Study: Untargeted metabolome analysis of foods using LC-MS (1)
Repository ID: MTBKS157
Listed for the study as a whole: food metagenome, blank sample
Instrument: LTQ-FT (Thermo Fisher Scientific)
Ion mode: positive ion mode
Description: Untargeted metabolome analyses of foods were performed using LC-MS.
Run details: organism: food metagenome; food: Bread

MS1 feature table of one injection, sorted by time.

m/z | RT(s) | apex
822.413 | 6159 | 5.8e4
861.426 | 6159 | 5.4e4
629.481 | 6159 | 4.0e4
813.354 | 6159 | 3.7e4
383.364 | 6159 | 2.6e4
766.387 | 6159 | 1.7e4
866.781 | 6159 | 1.3e4
868.625 | 6159 | 1.1e4
352.321 | 6164 | 5.0e4
682.523 | 6164 | 4.7e4
689.498 | 6164 | 3.7e4
520.401 | 6164 | 3.5e4
847.734 | 6164 | 2.3e4
995.828 | 6164 | 1.8e4
748.637 | 6164 | 1.8e4
529.392 | 6164 | 1.7e4
467.408 | 6164 | 1.5e4
425.307 | 6164 | 1.5e4
862.721 | 6164 | 1.4e4
795.550 | 6164 | 1.3e4
764.545 | 6164 | 1.2e4
331.284 | 6169 | 8.1e4
1251.142 | 6169 | 7.5e4
631.496 | 6169 | 6.5e4
572.490 | 6169 | 6.5e4
698.599 | 6169 | 6.4e4
598.507 | 6169 | 5.7e4
649.504 | 6169 | 4.1e4
674.583 | 6169 | 3.8e4
795.709 | 6169 | 3.6e4
822.727 | 6169 | 3.5e4
951.837 | 6169 | 3.4e4
702.553 | 6169 | 2.8e4
575.466 | 6169 | 2.5e4
697.591 | 6169 | 2.5e4
394.620 | 6169 | 2.1e4
612.645 | 6169 | 2.0e4
377.230 | 6169 | 1.9e4
811.555 | 6169 | 1.9e4
658.572 | 6169 | 1.8e4
561.193 | 6169 | 1.8e4
678.527 | 6169 | 1.6e4
879.775 | 6169 | 1.3e4
518.459 | 6169 | 1.2e4
603.466 | 6169 | 9.8e3
615.376 | 6173 | 8.8e4
1128.722 | 6173 | 2.4e4
860.605 | 6173 | 2.3e4
961.747 | 6173 | 1.9e4
836.737 | 6173 | 1.7e4
898.638 | 6173 | 1.3e4
708.587 | 6173 | 1.3e4
665.664 | 6173 | 9.9e3
559.349 | 6178 | 1.0e5
530.386 | 6178 | 8.2e4
488.375 | 6178 | 6.7e4
717.453 | 6178 | 2.6e4
465.299 | 6178 | 1.8e4
1076.665 | 6182 | 5.2e4
982.644 | 6186 | 1.4e4
966.638 | 6190 | 5.3e4
793.548 | 6190 | 5.2e4
843.623 | 6190 | 4.7e4
902.665 | 6190 | 4.0e4
949.611 | 6190 | 2.8e4
848.514 | 6190 | 1.7e4
693.516 | 6190 | 1.0e4
867.624 | 6190 | 8.8e3
833.540 | 6193 | 8.8e4
842.603 | 6193 | 8.0e4
606.349 | 6193 | 6.3e4
620.365 | 6193 | 4.6e4
611.304 | 6193 | 3.5e4
677.534 | 6193 | 3.1e4
665.553 | 6193 | 2.9e4
850.743 | 6193 | 2.2e4
679.547 | 6193 | 1.5e4
877.775 | 6193 | 1.5e4
730.550 | 6193 | 1.4e4
658.562 | 6193 | 1.3e4
851.764 | 6193 | 1.2e4
848.739 | 6193 | 1.2e4
518.325 | 6193 | 1.1e4
912.624 | 6193 | 1.0e4
892.786 | 6193 | 8.8e3
1049.831 | 6197 | 6.7e4
826.751 | 6197 | 4.9e4
572.489 | 6197 | 4.3e4
586.507 | 6197 | 4.0e4
878.781 | 6197 | 4.0e4
357.300 | 6197 | 2.9e4
643.585 | 6197 | 2.5e4
850.749 | 6197 | 2.3e4
612.520 | 6197 | 2.2e4
339.290 | 6197 | 2.2e4
725.609 | 6197 | 2.1e4
701.537 | 6197 | 2.0e4
577.447 | 6197 | 1.7e4
1023.836 | 6197 | 1.6e4
890.765 | 6197 | 1.5e4
856.616 | 6197 | 1.4e4
664.668 | 6197 | 1.4e4
867.782 | 6197 | 1.3e4
722.587 | 6197 | 1.1e4
682.583 | 6197 | 1.1e4
682.506 | 6197 | 1.0e4
642.525 | 6197 | 1.0e4
908.789 | 6197 | 1.0e4
667.550 | 6197 | 8.6e3
734.593 | 6197 | 8.0e3
852.768 | 6201 | 7.4e4
710.595 | 6201 | 6.8e4
840.762 | 6201 | 2.1e4
726.612 | 6201 | 1.7e4
864.526 | 6201 | 1.4e4
442.304 | 6201 | 1.4e4
893.791 | 6201 | 1.3e4
869.695 | 6201 | 1.3e4
784.581 | 6201 | 1.2e4
645.474 | 6201 | 1.2e4
1160.338 | 6201 | 1.0e4
749.598 | 6201 | 9.2e3
422.294 | 6201 | 8.6e3
667.632 | 6201 | 8.6e3
684.582 | 6203 | 7.1e4
515.359 | 6203 | 7.1e4
603.422 | 6203 | 6.8e4
694.527 | 6203 | 4.8e4
714.555 | 6203 | 2.8e4
571.325 | 6203 | 2.5e4
680.512 | 6203 | 2.4e4
685.467 | 6203 | 2.1e4
531.407 | 6203 | 1.7e4
533.369 | 6203 | 1.5e4
891.778 | 6203 | 1.4e4
896.805 | 6203 | 1.1e4
952.579 | 6203 | 1.1e4
727.561 | 6203 | 1.0e4
626.494 | 6203 | 1.0e4
765.562 | 6203 | 9.1e3
694.531 | 6207 | 4.4e4
640.516 | 6207 | 2.9e4
751.545 | 6207 | 2.8e4
955.594 | 6207 | 2.8e4
1012.560 | 6207 | 1.8e4
909.553 | 6207 | 1.0e4
610.564 | 6207 | 9.7e3
865.545 | 6207 | 8.5e3
620.496 | 6207 | 7.8e3
1018.672 | 6210 | 3.3e4
903.668 | 6210 | 2.3e4
993.671 | 6210 | 2.2e4
1074.693 | 6210 | 2.0e4
560.419 | 6210 | 1.1e4
986.640 | 6210 | 1.1e4
1043.663 | 6214 | 7.6e4
1011.575 | 6214 | 3.5e4
725.615 | 6214 | 1.6e4
1060.673 | 6214 | 1.1e4
1062.647 | 6214 | 8.1e3
604.407 | 6217 | 5.6e4
840.586 | 6217 | 3.8e4
853.624 | 6217 | 3.1e4
956.589 | 6217 | 1.5e4
1142.674 | 6217 | 1.4e4
938.588 | 6217 | 1.1e4
667.463 | 6217 | 9.6e3
808.399 | 6221 | 7.4e4
822.414 | 6221 | 6.5e4
1022.614 | 6221 | 6.0e4
597.305 | 6221 | 5.6e4
1076.670 | 6221 | 4.1e4
831.521 | 6221 | 3.5e4
861.423 | 6221 | 3.4e4
649.455 | 6221 | 2.2e4
813.357 | 6221 | 2.2e4
620.362 | 6221 | 2.2e4
953.587 | 6221 | 1.7e4
1058.670 | 6221 | 1.0e4
754.614 | 6221 | 8.2e3
1008.603 | 6224 | 1.0e5
1013.562 | 6224 | 5.5e4
826.570 | 6224 | 4.7e4
678.536 | 6224 | 3.0e4
611.470 | 6224 | 3.0e4
953.573 | 6224 | 1.5e4
677.538 | 6224 | 1.3e4
516.387 | 6224 | 1.2e4
546.398 | 6224 | 1.1e4
772.589 | 6224 | 8.8e3
698.600 | 6227 | 5.3e4
738.621 | 6227 | 1.7e4
1162.352 | 6227 | 1.3e4
325.274 | 6227 | 1.2e4
866.771 | 6229 | 1.7e4
658.553 | 6229 | 1.4e4
518.404 | 6229 | 1.2e4
858.592 | 6229 | 1.2e4
985.621 | 6229 | 1.1e4
724.607 | 6232 | 2.3e4
964.825 | 6232 | 1.8e4
967.418 | 6232 | 1.4e4
586.430 | 6232 | 1.3e4
692.510 | 6232 | 1.2e4
518.325 | 6232 | 9.7e3
1040.764 | 6232 | 9.1e3
712.608 | 6235 | 7.8e4
804.497 | 6235 | 1.4e4
425.306 | 6235 | 1.3e4
850.531 | 6235 | 1.1e4
722.594 | 6235 | 1.1e4
1160.354 | 6235 | 9.4e3
908.563 | 6235 | 9.1e3
881.622 | 6235 | 8.5e3
603.422 | 6239 | 8.9e4
515.358 | 6239 | 8.6e4
571.325 | 6239 | 3.0e4
578.426 | 6239 | 2.2e4
962.238 | 6239 | 1.4e4
1120.595 | 6239 | 1.4e4
770.543 | 6239 | 1.4e4
784.570 | 6239 | 1.4e4
809.649 | 6239 | 1.4e4
700.599 | 6239 | 1.3e4
606.471 | 6239 | 1.2e4
1038.750 | 6239 | 1.1e4
845.583 | 6239 | 1.0e4
973.616 | 6239 | 9.4e3
774.611 | 6239 | 8.7e3
488.374 | 6242 | 8.1e4
457.332 | 6242 | 7.4e4
667.566 | 6242 | 7.3e4
558.417 | 6242 | 4.8e4
544.398 | 6242 | 2.5e4
557.457 | 6242 | 1.8e4
620.490 | 6242 | 1.7e4
654.581 | 6242 | 1.3e4
994.689 | 6242 | 1.1e4
875.650 | 6242 | 8.8e3
805.489 | 6242 | 8.2e3
719.520 | 6242 | 8.2e3
786.650 | 6245 | 3.4e4
893.608 | 6245 | 2.1e4
647.490 | 6245 | 1.9e4
624.526 | 6245 | 1.9e4
716.556 | 6245 | 1.4e4
677.530 | 6245 | 1.4e4
675.523 | 6245 | 1.3e4
439.289 | 6245 | 1.3e4
692.521 | 6245 | 9.3e3
811.558 | 6248 | 7.4e4
472.343 | 6248 | 6.9e4
629.478 | 6248 | 4.0e4
849.518 | 6248 | 2.6e4
999.620 | 6248 | 1.2e4
882.627 | 6248 | 1.0e4
687.482 | 6251 | 9.5e4
459.333 | 6251 | 5.3e4
941.645 | 6251 | 5.3e4
1035.777 | 6251 | 3.2e4
703.461 | 6251 | 2.2e4
957.619 | 6251 | 1.7e4
498.346 | 6251 | 1.6e4
1066.885 | 6251 | 1.5e4
571.435 | 6251 | 1.5e4
547.399 | 6251 | 1.4e4
701.544 | 6251 | 1.4e4
675.745 | 6251 | 1.0e4
868.634 | 6251 | 9.0e3
528.363 | 6251 | 8.7e3
825.753 | 6251 | 8.5e3
997.591 | 6255 | 2.6e4
862.760 | 6255 | 9.7e3
520.340 | 6255 | 9.6e3
530.441 | 6259 | 8.9e4
995.571 | 6259 | 8.3e4
502.408 | 6259 | 6.5e4
507.366 | 6259 | 5.1e4
656.527 | 6259 | 1.2e4
1016.687 | 6259 | 1.0e4
864.524 | 6259 | 9.9e3
628.505 | 6263 | 1.8e4
1453.968 | 6263 | 1.7e4
723.519 | 6263 | 1.4e4
716.443 | 6263 | 1.4e4
1161.340 | 6263 | 1.3e4
726.620 | 6263 | 1.0e4
867.776 | 6263 | 1.0e4
739.630 | 6263 | 9.9e3
1162.362 | 6263 | 9.8e3
613.691 | 6263 | 9.5e3
1058.699 | 6267 | 1.1e5
1002.675 | 6267 | 9.2e4
1088.709 | 6267 | 3.1e4
741.532 | 6267 | 2.8e4
1072.679 | 6267 | 1.5e4
676.515 | 6267 | 1.5e4
890.731 | 6267 | 1.0e4
876.765 | 6267 | 9.3e3
1045.683 | 6271 | 3.0e4
921.597 | 6271 | 2.3e4
597.492 | 6271 | 1.7e4
1074.689 | 6271 | 1.7e4
903.684 | 6271 | 1.6e4
584.476 | 6271 | 1.6e4
931.600 | 6271 | 8.6e3
966.636 | 6275 | 3.3e4
256.264 | 6275 | 2.9e4
848.528 | 6275 | 1.4e4
1015.674 | 6275 | 1.3e4
1047.667 | 6275 | 1.1e4
481.134 | 6275 | 9.9e3
700.439 | 6275 | 8.0e3
1035.772 | 6278 | 4.4e4
498.347 | 6278 | 2.4e4
1009.640 | 6278 | 1.2e4
586.508 | 6278 | 1.1e4
568.548 | 6278 | 1.1e4
423.290 | 6281 | 1.1e5
556.399 | 6281 | 7.9e4
542.383 | 6281 | 3.3e4
455.316 | 6281 | 3.3e4
680.508 | 6281 | 2.4e4
500.375 | 6281 | 1.8e4
813.575 | 6281 | 1.3e4
692.514 | 6281 | 1.2e4
955.603 | 6285 | 8.7e4
956.623 | 6285 | 7.8e4
948.701 | 6285 | 7.4e4
529.386 | 6285 | 5.4e4
497.287 | 6285 | 3.0e4
491.377 | 6285 | 2.5e4
970.586 | 6285 | 1.8e4
784.581 | 6285 | 1.6e4
394.614 | 6285 | 1.6e4
1030.825 | 6285 | 1.5e4
958.656 | 6285 | 1.5e4
831.597 | 6285 | 1.5e4
560.320 | 6285 | 1.2e4
772.584 | 6285 | 1.1e4
664.657 | 6285 | 1.0e4
836.730 | 6285 | 7.9e3
788.646 | 6287 | 5.2e4
1083.904 | 6287 | 4.0e4
395.331 | 6287 | 3.6e4
968.656 | 6287 | 3.1e4
613.838 | 6287 | 2.5e4
841.675 | 6287 | 2.5e4
951.627 | 6287 | 1.9e4
903.669 | 6287 | 1.5e4
590.427 | 6287 | 1.2e4
892.541 | 6287 | 8.9e3
483.068 | 6287 | 8.7e3
516.391 | 6290 | 5.2e4
1061.798 | 6290 | 4.6e4
666.604 | 6290 | 2.9e4
937.864 | 6290 | 2.8e4
938.865 | 6290 | 2.7e4
756.555 | 6290 | 2.1e4
612.521 | 6290 | 1.8e4
850.752 | 6290 | 1.5e4
776.527 | 6290 | 1.5e4
638.500 | 6290 | 1.4e4
439.322 | 6290 | 1.4e4
445.332 | 6290 | 1.2e4
1000.664 | 6290 | 1.0e4
694.529 | 6294 | 6.9e4
808.634 | 6294 | 5.6e4
631.494 | 6294 | 5.3e4
830.594 | 6294 | 4.5e4
598.503 | 6294 | 3.2e4
775.538 | 6294 | 2.7e4
843.094 | 6294 | 2.7e4
714.555 | 6294 | 2.1e4
653.578 | 6294 | 1.9e4
893.604 | 6294 | 1.9e4
654.572 | 6294 | 1.7e4
750.202 | 6294 | 1.7e4
573.454 | 6294 | 1.7e4
572.488 | 6294 | 1.7e4
1120.603 | 6294 | 1.6e4
673.221 | 6294 | 1.3e4
1024.751 | 6294 | 1.2e4
847.062 | 6294 | 1.0e4
622.510 | 6297 | 2.9e4
275.008 | 6310 | 8.5e4
738.151 | 6310 | 6.7e4
495.960 | 6310 | 4.6e4
964.816 | 6310 | 4.1e4
658.012 | 6310 | 3.8e4
435.020 | 6310 | 3.6e4
614.733 | 6310 | 3.4e4
519.209 | 6310 | 3.3e4
437.060 | 6310 | 3.3e4
562.950 | 6310 | 3.1e4
562.068 | 6310 | 3.0e4
1120.624 | 6310 | 2.5e4
747.086 | 6310 | 2.5e4
560.325 | 6310 | 1.9e4
610.569 | 6310 | 1.9e4
